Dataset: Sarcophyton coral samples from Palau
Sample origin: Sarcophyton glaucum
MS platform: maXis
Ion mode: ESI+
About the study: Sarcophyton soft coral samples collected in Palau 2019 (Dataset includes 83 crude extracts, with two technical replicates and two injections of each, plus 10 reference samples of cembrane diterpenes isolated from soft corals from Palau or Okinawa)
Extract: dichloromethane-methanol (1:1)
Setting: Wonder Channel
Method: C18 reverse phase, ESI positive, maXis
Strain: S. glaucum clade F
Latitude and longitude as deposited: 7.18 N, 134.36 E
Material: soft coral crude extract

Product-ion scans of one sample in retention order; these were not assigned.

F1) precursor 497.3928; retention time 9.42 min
497.3926 999
365.1579 8
184.8648 7
309.0943 6
494.5664 5

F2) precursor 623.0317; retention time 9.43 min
623.0317 999
540.0034 826
477.9849 309
558.0149 239
475.9898 177
393.9632 162
455.9828 150
413.9703 113
415.9655 95
541.0058 94

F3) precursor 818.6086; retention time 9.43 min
184.0511 999
759.5353 389
818.6088 367
816.6034 335
760.5352 218
798.5957 138
146.9556 134
635.5421 123
613.5542 68
799.6035 62

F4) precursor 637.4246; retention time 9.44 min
367.1795 999
637.4238 762
368.1831 206
353.1980 80
355.1774 42
369.1853 39
133.0739 24
381.1934 23

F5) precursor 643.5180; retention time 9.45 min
500.4789 999
518.4898 949
262.2372 630
501.4818 388
519.4938 361
280.2498 289
502.4922 194
520.5027 189
263.2415 140
264.2542 131

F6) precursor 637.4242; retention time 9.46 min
367.1789 999
637.4231 993
353.1985 424
355.1795 278
368.1782 236
354.2021 143
385.1894 127
635.4488 119
84.9935 104
356.1870 88

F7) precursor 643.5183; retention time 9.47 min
500.4797 999
518.4902 979
262.2377 663
501.4829 362
519.4933 358
280.2495 283
520.5031 242
502.4922 221
264.2530 155
263.2411 141

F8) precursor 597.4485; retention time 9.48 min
597.4477 999
341.1989 420
595.4321 213
339.1824 135
343.2118 124
342.2028 104
319.2158 38
340.1871 29
345.2271 23
594.4210 22

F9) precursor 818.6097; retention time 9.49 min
184.0511 999
759.5344 388
818.6062 333
816.6046 268
760.5363 217
146.9550 142
798.5956 124
635.5372 114
636.5441 74
185.0547 71

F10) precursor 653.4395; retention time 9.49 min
653.4398 999
397.1912 625
337.1661 475
593.4168 160
398.1940 160
338.1698 104
594.4203 70
399.2056 53
532.5049 40
339.1786 37

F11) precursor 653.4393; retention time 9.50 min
653.4393 999
397.1905 754
337.1665 576
593.4174 195
398.1949 178
338.1700 120
594.4198 74
293.1751 36
399.2002 36
353.1977 29

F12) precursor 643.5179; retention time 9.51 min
518.4897 999
500.4794 967
262.2372 656
501.4822 411
519.4938 367
520.5039 311
280.2489 279
502.4925 248
641.4467 191
264.2525 158

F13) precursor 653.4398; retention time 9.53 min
653.4392 999
397.1909 823
337.1669 669
398.1942 223
593.4175 175
338.1702 155
594.4210 82
293.1748 51
399.2014 44
353.1982 35

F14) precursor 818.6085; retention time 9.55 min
184.0514 999
759.5337 458
818.6071 378
816.5993 262
760.5370 220
635.5381 176
146.9557 143
798.5928 99
636.5382 76
799.5977 70

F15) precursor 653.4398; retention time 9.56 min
653.4399 999
337.1674 843
397.1914 803
398.1944 230
593.4208 200
399.2060 192
338.1711 139
532.5082 78
595.4315 75
597.4510 70

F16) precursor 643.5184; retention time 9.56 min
518.4900 999
500.4786 951
262.2378 689
501.4824 379
519.4932 376
520.5041 349
502.4932 334
280.2503 322
641.4377 248
264.2528 237

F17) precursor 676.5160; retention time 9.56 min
673.4926 999
674.4755 693
369.1931 579
548.5395 445
530.5269 406
676.5075 397
203.0861 259
264.2529 240
175.0900 233
371.2035 229

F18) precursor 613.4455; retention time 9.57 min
613.4427 999
611.4318 923
357.1941 885
358.1971 182
84.9922 123
339.1809 116
297.1928 112
355.1788 106
249.1311 104
359.2078 94

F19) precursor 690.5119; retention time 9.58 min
690.5112 999
438.2949 385
626.5135 284
374.2947 151
627.5154 137
439.2995 98
687.4797 55
375.2986 38
688.4824 33
628.5173 30

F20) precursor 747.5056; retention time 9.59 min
184.0511 999
747.5044 320
185.0549 70
497.3058 60
744.5919 49
491.2585 33
745.5983 32
353.2950 30
603.5369 28

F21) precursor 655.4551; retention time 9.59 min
655.4553 999
399.2067 584
339.1829 426
653.4421 248
595.4327 195
400.2090 182
397.1903 167
337.1661 108
340.1870 103
401.2208 86

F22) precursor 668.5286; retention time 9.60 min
352.3112 999
416.3120 404
353.3147 294
108.0162 225
558.4828 184
147.9872 183
665.4976 161
540.4725 134
666.5046 111
261.0948 108

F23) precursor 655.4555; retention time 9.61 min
655.4548 999
399.2069 828
339.1828 639
653.4393 566
397.1908 343
337.1668 300
400.2105 241
401.2211 160
595.4337 140
340.1860 134

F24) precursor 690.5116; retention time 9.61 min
690.5126 999
438.2968 337
626.5116 331
627.5135 156
687.4830 137
374.2941 123
439.2961 91
688.4839 62
375.3045 35
628.5235 29

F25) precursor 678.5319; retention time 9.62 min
175.0892 999
367.1774 713
297.1716 627
203.0867 604
271.1906 472
676.5177 434
269.1743 416
333.1935 397
213.1427 345
133.0718 331

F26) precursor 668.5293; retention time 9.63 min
147.9879 999
558.4883 754
352.3118 735
665.4991 604
540.4727 563
666.5004 455
559.4855 434
261.0955 425
560.4976 424
541.4750 340

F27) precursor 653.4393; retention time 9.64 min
653.4397 999
397.1911 697
337.1666 634
593.4166 187
398.1950 163
338.1697 137
399.2050 104
339.1798 94
594.4203 74
293.1736 41

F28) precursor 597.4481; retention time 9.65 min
597.4470 999
595.4333 294
341.1988 245
339.1816 213
343.2116 107
367.1827 61
342.2046 59
340.1838 32
323.1864 32
344.2217 30

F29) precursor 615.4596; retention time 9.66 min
615.4597 999
359.2110 304
613.4476 92
360.2146 68
612.5182 50
612.4340 37
357.1949 26
597.4520 18
361.2263 17
598.4561 15

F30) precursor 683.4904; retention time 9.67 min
333.1948 999
301.1676 320
165.0664 238
334.1998 211
273.1718 149
163.0515 120
124.0134 119
283.1571 116
203.0874 112
683.4880 81

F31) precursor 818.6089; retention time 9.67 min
184.0510 999
759.5316 903
818.6076 683
760.5351 388
816.6011 312
146.9560 254
635.5402 240
798.5997 141
761.5389 125
636.5412 107

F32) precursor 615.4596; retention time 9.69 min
615.4597 999
359.2103 344
360.2135 73
613.4487 50
612.5204 22
585.4479 17
357.1917 16
612.4364 14
361.2201 13
329.1995 11

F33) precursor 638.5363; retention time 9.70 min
500.4788 999
319.2169 819
353.1996 811
301.2035 632
636.5237 600
262.2372 525
518.4926 520
219.1185 431
355.1786 426
367.1771 426

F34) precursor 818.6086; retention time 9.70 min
184.0511 999
759.5325 838
818.6057 655
760.5367 444
816.6020 429
635.5415 290
146.9554 214
798.5961 179
636.5437 170
613.5543 158

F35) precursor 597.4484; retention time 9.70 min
597.4466 999
595.4325 355
341.1985 344
339.1815 246
342.2014 106
343.2111 81
249.1310 75
340.1879 48
325.2030 44
553.4591 42

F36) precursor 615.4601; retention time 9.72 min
615.4598 999
359.2101 296
360.2135 67
613.4491 59
612.4630 18
612.5173 15
585.4471 15
329.1963 14
361.2195 12
357.1938 11

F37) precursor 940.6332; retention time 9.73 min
940.6339 999
544.3630 663
562.3716 223
545.3660 221
314.0875 86
563.3764 76
104.0749 63
546.3665 50
132.0750 31
937.6439 18

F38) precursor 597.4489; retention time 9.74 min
597.4473 999
341.1974 616
595.4316 515
339.1827 299
343.2128 202
342.2017 181
249.1308 86
237.0557 68
340.1850 62
277.1671 55

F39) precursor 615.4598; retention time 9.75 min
615.4598 999
359.2105 302
613.4471 105
360.2148 68
612.5162 41
612.4656 23
84.9939 19
357.1943 16
585.4431 15
361.2187 12

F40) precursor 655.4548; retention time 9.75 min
655.4561 999
399.2061 732
339.1829 503
400.2097 152
595.4333 147
340.1856 108
596.4331 49
653.4438 41
401.2178 37
355.2141 28

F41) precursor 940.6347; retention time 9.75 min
940.6341 999
544.3608 730
562.3728 256
545.3647 250
104.0754 105
314.0886 99
563.3796 95
546.3679 58
132.0738 55
564.3820 22

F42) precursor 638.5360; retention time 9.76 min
353.1984 999
500.4797 965
319.2151 928
636.5211 824
638.5356 771
383.2122 641
518.4890 567
301.2028 490
355.2142 480
357.1911 436

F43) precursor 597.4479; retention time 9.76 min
597.4470 999
595.4314 524
341.1988 418
339.1825 254
343.2146 228
277.1640 159
342.2022 155
237.0565 98
340.1852 64
323.1895 59

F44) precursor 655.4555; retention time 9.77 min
655.4554 999
399.2064 804
339.1826 640
400.2101 213
340.1860 168
595.4327 131
596.4344 49
653.4807 31
401.2188 29
355.2145 27

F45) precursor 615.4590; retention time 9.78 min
615.4593 999
613.4440 148
359.2112 40
612.5172 19
357.1929 18
613.5154 16
360.2123 13
612.4425 13
358.1990 9
361.2286 8

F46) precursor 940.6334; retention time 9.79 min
940.6340 999
544.3613 686
545.3646 242
562.3733 226
314.0889 88
563.3742 87
104.0749 55
132.0745 48
546.3665 35
681.5845 28

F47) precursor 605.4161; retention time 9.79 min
353.1995 999
605.4167 532
354.2025 203
603.4660 189
573.4081 105
602.4695 85
327.2179 79
299.1866 67
173.1087 61
281.1764 46

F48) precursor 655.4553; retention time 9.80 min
655.4573 999
399.2056 682
339.1842 457
653.4711 190
340.1855 186
400.2102 175
401.2175 144
353.1983 134
595.4330 120
532.5060 87

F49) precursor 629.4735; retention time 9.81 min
371.2112 999
627.4570 584
629.4732 547
373.2262 325
626.5336 226
372.2131 195
341.1992 120
627.5350 110
626.4451 92
626.4836 73

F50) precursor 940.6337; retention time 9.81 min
940.6326 999
544.3607 746
545.3647 247
562.3715 245
104.0754 98
314.0911 88
563.3760 68
132.0741 50
546.3643 46
665.2048 37

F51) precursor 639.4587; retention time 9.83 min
639.4592 999
355.1784 954
356.1815 250
518.4912 128
636.5198 127
500.4816 123
385.2253 118
337.1654 90
637.4393 82
311.1859 77

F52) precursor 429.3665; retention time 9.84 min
165.0667 999
429.3674 206
177.0688 143
163.0873 141
166.0691 140
191.0859 134
205.1006 120
149.0702 104
167.0467 76
219.1193 59

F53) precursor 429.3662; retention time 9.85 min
165.0670 999
177.0684 187
163.0865 183
191.0849 175
205.1023 173
429.3668 139
149.0699 133
166.0708 104
219.1210 74
175.0874 71

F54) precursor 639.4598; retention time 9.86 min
639.4597 999
355.1781 927
356.1823 259
500.4800 143
518.4900 133
337.1665 124
262.2374 107
637.4375 77
581.4525 75
280.2496 67

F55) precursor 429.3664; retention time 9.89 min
165.0665 999
177.0687 235
191.0863 216
429.3645 198
205.1016 175
427.3006 104
149.0694 87
166.0693 79
219.1187 76
177.1024 75

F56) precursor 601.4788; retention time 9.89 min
601.4782 999
599.4629 658
345.2298 157
343.2155 121
598.4581 114
346.2391 66
342.1981 35
341.1969 33
347.2484 33
581.4507 27

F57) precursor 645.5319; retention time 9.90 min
643.4594 999
520.5048 595
502.4957 554
518.4911 484
264.2532 411
500.4821 389
262.2379 270
503.4981 250
280.2497 230
521.5127 227

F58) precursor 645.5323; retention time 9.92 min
643.4554 999
502.4934 145
520.5059 143
264.2532 111
500.4791 91
518.4913 75
280.2486 69
521.5078 64
262.2366 63
503.4975 59

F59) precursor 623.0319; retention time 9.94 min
623.0308 999
540.0038 842
477.9850 305
558.0154 258
475.9896 182
393.9629 162
455.9823 146
413.9703 112
415.9666 112
541.0068 104

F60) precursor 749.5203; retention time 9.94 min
749.5195 999
497.3058 155
184.0504 128
493.2701 76
498.3068 37
581.4538 28
747.5522 21
313.2583 19
185.0554 19
746.5610 18
